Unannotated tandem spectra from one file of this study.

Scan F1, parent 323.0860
over 50%: 271.0953 | 15 to 50%: 272.0987
